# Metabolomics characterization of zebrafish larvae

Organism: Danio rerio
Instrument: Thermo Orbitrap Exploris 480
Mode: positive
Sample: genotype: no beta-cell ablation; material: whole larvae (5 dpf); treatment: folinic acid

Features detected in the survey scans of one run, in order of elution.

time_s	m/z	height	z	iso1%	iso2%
438	217.118	1.9e5	-	-	-
438	269.161	1.9e5	-	-	-
438	349.055	1.9e5	-	-	-
438	174.124	1.7e5	-	-	-
438	398.204	1.6e5	-	-	-
438	330.073	1.5e5	-	-	-
438	213.054	1.5e5	-	-	-
438	146.051	1.4e5	-	-	-
438	294.155	1.3e5	-	-	-
438	233.059	1.2e5	-	-	-
438	325.043	8.8e4	-	-	-
438	252.109	7.8e4	-	-	-
439	186.059	6.0e5	-	-	-
439	675.283	5.9e5	-	-	-
439	212.114	4.0e5	-	-	-
439	243.080	3.3e5	-	-	-
439	318.105	3.2e5	-	-	-
439	194.118	3.1e5	-	-	-
439	143.081	2.8e5	-	-	-
439	641.225	1.8e5	-	-	-
439	547.103	1.7e5	-	-	-
439	179.049	1.4e5	-	-	-
439	303.092	1.4e5	-	-	-
439	168.036	1.3e5	-	-	-
439	80.280	1.3e5	-	-	-
439	79.024	1.3e5	-	-	-
439	483.121	9.7e4	-	-	-
439	519.127	7.5e5	1	20	-
439	531.148	6.3e5	-	-	-
439	234.025	5.8e5	-	-	-
439	177.087	2.3e5	-	-	-
439	268.104	1.8e5	-	-	-
439	458.165	1.0e5	-	-	-
439	362.073	9.8e4	-	-	-
440	743.187	4.7e5	-	-	-
440	427.192	1.1e5	-	-	-
441	443.055	6.9e5	-	-	-
441	135.060	6.5e5	-	-	-
441	194.033	5.2e5	-	-	-
441	149.058	4.6e5	-	-	-
441	216.014	4.1e5	-	-	-
441	445.061	3.2e5	-	-	-
441	175.071	3.0e5	-	-	-
441	245.161	2.9e5	-	-	-
441	88.051	2.6e5	-	-	-
441	676.287	1.9e5	-	-	-
441	106.062	1.8e5	-	-	-
441	461.035	1.4e5	-	-	-
441	364.106	1.3e5	-	-	-
441	131.034	1.2e5	-	-	-
441	730.165	1.2e5	-	-	-
441	231.988	9.6e4	-	-	-
441	195.017	6.6e5	-	-	-
441	639.073	6.1e5	-	-	-
441	249.999	3.8e5	-	-	-
441	845.150	2.6e5	-	-	-
441	469.130	2.1e5	-	-	-
441	405.069	1.9e5	-	-	-
441	123.980	1.8e5	-	-	-
441	326.108	1.2e5	-	-	-
441	414.141	1.2e5	-	-	-
442	475.144	3.7e5	-	-	-
442	624.258	2.5e5	-	-	-
442	533.113	2.4e5	-	-	-
442	442.053	2.1e5	-	-	-
442	262.129	1.9e5	-	-	-
442	850.110	1.5e5	-	-	-
442	122.996	1.3e5	-	-	-
442	246.054	1.1e5	-	-	-
443	725.218	6.2e5	-	-	-
443	818.328	3.6e5	-	-	-
443	373.171	2.7e5	-	-	-
443	537.168	2.3e5	-	-	-
443	817.324	1.9e5	-	-	-
443	625.220	1.8e5	-	-	-
443	276.071	1.4e5	-	-	-
443	317.056	1.1e5	-	-	-
443	705.260	4.6e5	-	-	-
443	731.179	4.1e5	-	-	-
443	584.089	3.8e5	-	-	-
443	300.137	3.3e5	-	-	-
443	601.134	2.7e5	-	-	-
443	76.037	2.5e5	-	-	-
443	604.282	2.2e5	-	-	-
443	258.061	1.3e5	-	-	-
443	159.113	1.3e5	-	-	-
444	76.038	6.9e5	-	-	-
444	182.109	5.8e5	-	-	-
444	605.286	5.5e5	-	-	-
444	135.088	5.1e5	-	-	-
444	105.035	4.6e5	-	-	-
444	105.037	3.4e5	-	-	-
444	325.129	3.3e5	-	-	-
444	704.257	2.4e5	-	-	-
444	135.085	2.4e5	-	-	-
444	238.038	2.1e5	-	-	-
444	239.117	1.4e5	-	-	-
444	376.173	1.3e5	-	-	-
444	247.166	1.0e5	-	-	-
445	285.136	3.4e5	-	-	-
445	267.125	2.0e5	-	-	-
445	415.030	1.6e5	-	-	-
445	455.225	1.3e5	-	-	-
445	341.103	1.2e5	-	-	-
445	811.146	7.7e5	-	-	-
445	244.137	6.1e5	-	-	-
445	433.060	6.1e5	-	-	-
445	719.039	5.3e5	-	-	-
445	324.059	5.0e5	-	-	-
445	310.114	4.2e5	-	-	-
445	228.115	3.7e5	-	-	-
445	335.077	3.3e5	-	-	-
445	422.037	3.3e5	-	-	-
445	474.104	3.2e5	-	-	-
445	572.214	3.1e5	-	-	-
445	191.093	3.1e5	-	-	-
445	350.120	3.1e5	-	-	-
445	146.980	3.0e5	-	-	-
445	201.087	2.9e5	-	-	-
445	406.160	2.8e5	1	43	-
445	369.100	2.6e5	-	-	-
445	116.034	2.5e5	-	-	-
445	417.162	2.3e5	-	-	-
445	320.145	2.3e5	-	-	-
445	755.337	2.2e5	-	-	-
445	486.126	2.1e5	-	-	-
445	491.199	2.1e5	-	-	-
445	564.215	2.1e5	-	-	-
445	363.199	2.0e5	-	-	-
445	360.140	1.7e5	-	-	-
445	769.317	1.6e5	-	-	-
445	332.184	1.4e5	-	-	-
445	364.135	1.3e5	-	-	-
445	352.103	1.2e5	-	-	-
445	292.103	9.6e4	-	-	-
446	255.134	7.6e5	-	-	-
446	248.088	6.9e5	-	-	-
446	771.129	6.6e5	-	-	-
446	289.157	6.2e5	-	-	-
446	139.055	6.1e5	-	-	-
446	416.047	6.0e5	-	-	-
446	144.982	5.0e5	-	-	-
446	398.203	4.8e5	-	-	-
446	88.039	4.7e5	-	-	-
446	247.094	4.6e5	-	-	-
446	414.885	4.6e5	-	-	-
446	744.083	4.4e5	1	25	-
446	379.084	4.3e5	-	-	-
446	268.069	4.2e5	-	-	-
446	184.044	4.0e5	-	-	-
446	219.005	3.7e5	-	-	-
446	353.106	3.5e5	-	-	-
446	249.072	3.4e5	-	-	-
446	512.051	3.1e5	-	-	-
446	247.057	3.1e5	-	-	-
446	495.025	3.1e5	-	-	-
446	198.027	2.9e5	-	-	-
446	720.316	2.8e5	-	-	-
446	237.016	2.7e5	-	-	-
446	245.077	2.7e5	-	-	-
446	346.160	2.6e5	-	-	-
446	545.148	2.4e5	-	-	-
446	171.096	2.2e5	-	-	-
446	227.103	2.2e5	-	-	-
446	689.157	2.1e5	-	-	-
446	144.066	2.1e5	-	-	-
446	306.076	2.0e5	-	-	-
446	318.096	1.9e5	-	-	-
446	74.024	1.9e5	-	-	-
446	275.160	1.8e5	-	-	-
446	329.014	1.8e5	-	-	-
446	377.130	1.8e5	-	-	-
446	402.110	1.7e5	-	-	-
446	248.132	1.7e5	-	-	-
446	286.099	1.6e5	-	-	-
446	340.081	1.6e5	-	-	-
446	306.130	1.6e5	-	-	-
446	603.371	1.4e5	-	-	-
446	606.085	1.4e5	-	-	-
446	187.071	1.4e5	-	-	-
446	248.124	1.2e5	-	-	-
446	252.109	1.2e5	-	-	-
446	160.043	1.1e5	-	-	-
446	271.077	1.1e5	-	-	-
446	280.964	9.6e4	-	-	-
446	191.099	8.9e4	-	-	-
446	359.205	8.8e4	-	-	-
446	317.166	8.6e4	-	-	-
447	384.129	7.3e5	1	22	-
447	186.016	5.0e5	-	-	-
447	444.032	4.8e5	-	-	-
447	725.927	4.3e5	-	-	-
447	357.934	3.6e5	-	-	-
447	507.027	2.9e5	-	-	-
447	300.984	2.7e5	-	-	-
447	279.065	2.3e5	-	-	-
447	273.037	2.3e5	-	-	-
447	258.153	2.3e5	-	-	-
447	430.863	2.3e5	-	-	-
447	336.127	2.3e5	-	-	-
447	143.081	2.2e5	-	-	-
447	373.913	2.2e5	-	-	-
447	76.908	2.1e5	-	-	-
447	338.076	1.6e5	-	-	-
447	153.085	1.6e5	-	-	-
447	322.124	1.4e5	-	-	-
447	259.957	1.4e5	-	-	-
447	362.171	1.3e5	-	-	-
447	363.114	1.3e5	-	-	-
447	316.961	1.2e5	-	-	-
447	277.968	1.2e5	-	-	-
447	402.091	1.1e5	-	-	-
447	332.885	1.1e5	-	-	-
447	75.074	1.0e5	-	-	-
447	217.082	8.7e4	-	-	-
447	320.157	6.6e5	-	-	-
447	627.950	5.6e5	1	28	20
447	161.038	4.0e5	-	-	-
447	131.069	3.4e5	-	-	-
447	231.098	3.0e5	-	-	-
447	275.935	2.6e5	-	-	-
447	425.177	2.6e5	-	-	-
447	146.064	2.3e5	-	-	-
447	360.207	2.1e5	-	-	-
447	123.055	2.1e5	-	-	-
447	525.028	1.6e5	-	-	-
447	563.923	1.4e5	-	-	-
447	516.096	1.4e5	-	-	-
447	605.980	1.2e5	-	-	-
447	459.050	1.2e5	-	-	-
447	194.102	1.2e5	-	-	-
447	129.066	1.2e5	-	-	-
447	187.126	1.1e5	-	-	-
447	177.958	1.1e5	-	-	-
447	160.060	9.7e4	-	-	-
447	199.091	9.7e4	-	-	-
447	374.096	9.6e4	-	-	-
447	346.586	9.2e4	-	-	-
447	293.945	8.9e4	-	-	-
447	160.097	8.8e4	-	-	-
447	521.017	8.7e4	-	-	-
447	741.904	8.0e4	-	-	-
448	225.016	7.6e5	-	-	-
448	287.064	6.9e5	-	-	-
448	262.104	6.0e5	-	-	-
448	221.037	5.7e5	-	-	-
448	522.019	4.8e5	-	-	-
448	249.047	4.8e5	-	-	-
448	316.150	3.9e5	1	13	-
448	489.115	3.7e5	-	-	-
448	267.057	3.6e5	-	-	-
448	189.123	2.8e5	-	-	-
448	241.118	2.7e5	-	-	-
448	158.129	2.4e5	-	-	-
448	222.001	2.4e5	-	-	-
448	274.125	2.0e5	-	-	-
448	199.999	1.9e5	-	-	-
448	234.109	1.6e5	-	-	-
448	344.085	1.5e5	-	-	-
448	133.059	1.4e5	-	-	-
448	244.093	1.4e5	-	-	-
448	106.086	1.4e5	-	-	-
448	292.114	1.2e5	-	-	-
448	545.957	1.2e5	-	-	-
448	126.022	1.2e5	-	-	-
448	378.151	1.2e5	-	-	-
448	163.071	1.2e5	-	-	-
448	544.991	1.0e5	-	-	-
448	768.032	1.0e5	-	-	-
448	774.052	9.4e4	-	-	-
448	643.927	8.9e4	-	-	-
448	617.023	8.9e4	-	-	-
448	280.139	8.8e4	-	-	-
448	221.017	8.3e4	-	-	-
448	727.927	7.9e4	-	-	-
448	237.979	7.9e4	-	-	-
448	283.019	7.8e4	-	-	-
449	231.036	6.8e5	-	-	-
449	278.064	5.8e5	-	-	-
449	218.059	5.8e5	-	-	-
449	570.999	4.8e5	1	29	20
449	284.084	4.4e5	-	-	-
449	193.082	4.3e5	-	-	-
449	164.093	3.7e5	-	-	-
449	246.108	3.4e5	-	-	-
449	207.005	2.5e5	-	-	-
449	213.025	2.4e5	-	-	-
449	221.077	2.1e5	-	-	-
449	314.171	1.9e5	-	-	-
449	285.119	1.9e5	-	-	-
449	127.039	1.6e5	-	-	-
449	201.033	1.4e5	-	-	-
449	360.081	1.4e5	-	-	-
449	564.921	1.3e5	-	-	-
449	413.124	1.2e5	-	-	-
449	199.144	1.2e5	-	-	-
449	224.128	1.1e5	-	-	-
449	586.976	1.1e5	-	-	-
449	305.109	1.1e5	-	-	-
449	71.023	1.0e5	-	-	-
449	94.045	9.7e4	-	-	-
449	258.119	8.8e4	-	-	-
449	240.012	8.7e4	-	-	-
449	182.032	8.0e4	-	-	-
449	312.192	7.8e4	-	-	-
449	447.068	4.2e5	-	-	-
449	257.054	1.8e5	-	-	-
449	255.145	1.6e5	-	-	-
449	447.112	1.5e5	-	-	-
449	653.225	1.4e5	-	-	-
449	332.193	1.3e5	-	-	-
449	480.018	1.1e5	-	-	-
449	319.606	1.0e5	-	-	-
449	313.595	9.7e4	-	-	-
449	556.139	8.7e4	-	-	-
449	305.139	8.6e4	-	-	-
449	100.076	8.5e4	-	-	-
449	158.118	8.1e4	-	-	-
449	270.119	8.1e4	-	-	-
449	196.004	8.0e4	-	-	-
449	350.084	7.9e4	-	-	-
450	246.091	7.5e5	-	-	-
450	637.203	6.2e5	-	-	-
450	271.104	6.1e5	1	11	-
450	625.181	4.8e5	-	-	-
450	214.099	4.3e5	-	-	-
450	307.083	3.0e5	2	23	-
450	320.108	2.7e5	-	-	-
450	636.199	1.7e5	-	-	-
450	183.061	1.6e5	-	-	-
450	124.024	1.3e5	-	-	-
450	624.178	1.1e5	-	-	-
450	579.183	9.5e4	-	-	-
450	354.092	8.7e4	-	-	-
450	334.150	8.2e4	-	-	-
450	333.141	7.9e4	-	-	-
451	93.059	4.5e5	-	-	-
451	601.058	9.2e4	-	-	-
451	635.140	8.0e4	-	-	-
451	597.052	7.8e4	-	-	-
452	495.999	6.5e5	-	-	-
452	142.035	1.9e5	-	-	-
452	494.996	1.4e5	-	-	-
452	376.147	1.1e5	-	-	-
452	744.230	1.1e5	-	-	-
452	547.972	9.2e4	-	-	-
452	512.024	8.9e4	-	-	-
452	669.079	8.3e4	-	-	-
452	589.055	8.1e4	-	-	-
452	888.456	5.4e5	-	-	-
452	513.027	5.1e5	-	-	-
452	335.095	4.5e5	-	-	-
452	887.762	4.0e5	-	-	-
452	158.012	2.6e5	-	-	-
452	578.031	2.1e5	-	-	-
452	574.024	1.9e5	-	-	-
452	349.135	1.7e5	-	-	-
452	887.686	1.5e5	-	-	-
452	93.065	1.2e5	-	-	-
452	319.125	1.2e5	-	-	-
452	167.099	1.2e5	-	-	-
452	200.023	1.1e5	-	-	-
452	322.070	9.8e4	-	-	-
452	482.149	9.6e4	-	-	-
452	358.136	8.4e4	-	-	-
452	136.048	8.2e4	-	-	-
452	98.675	8.0e4	-	-	-
453	888.378	7.5e5	-	-	-
453	168.103	5.8e5	-	-	-
453	323.075	5.0e5	1	15	-
453	191.066	4.1e5	-	-	-
453	367.150	3.8e5	1	25	-
453	352.122	2.4e5	-	-	-
453	249.156	2.2e5	-	-	-
453	639.073	1.8e5	-	-	-
453	886.913	1.4e5	-	-	-
453	168.109	1.1e5	-	-	-
453	505.004	1.0e5	-	-	-
453	715.363	9.6e4	-	-	-
453	358.113	9.3e4	-	-	-
453	233.132	8.2e4	-	-	-
453	306.177	8.1e4	-	-	-
453	112.076	8.0e4	-	-	-
453	616.045	7.7e4	-	-	-
454	81.045	7.5e5	-	-	-
454	132.085	4.4e5	-	-	-
454	132.070	4.1e5	-	-	-
454	888.533	3.7e5	-	-	-
454	154.059	3.6e5	-	-	-
454	170.032	3.0e5	-	-	-
454	163.109	2.1e5	-	-	-
454	888.687	1.4e5	-	-	-
454	888.610	1.4e5	-	-	-
454	80.037	1.2e5	-	-	-
454	883.681	1.1e5	-	-	-
454	884.761	9.6e4	-	-	-
454	230.045	9.5e4	-	-	-
454	118.123	1.7e5	-	-	-
454	199.039	1.1e5	-	-	-
454	376.183	9.3e4	-	-	-
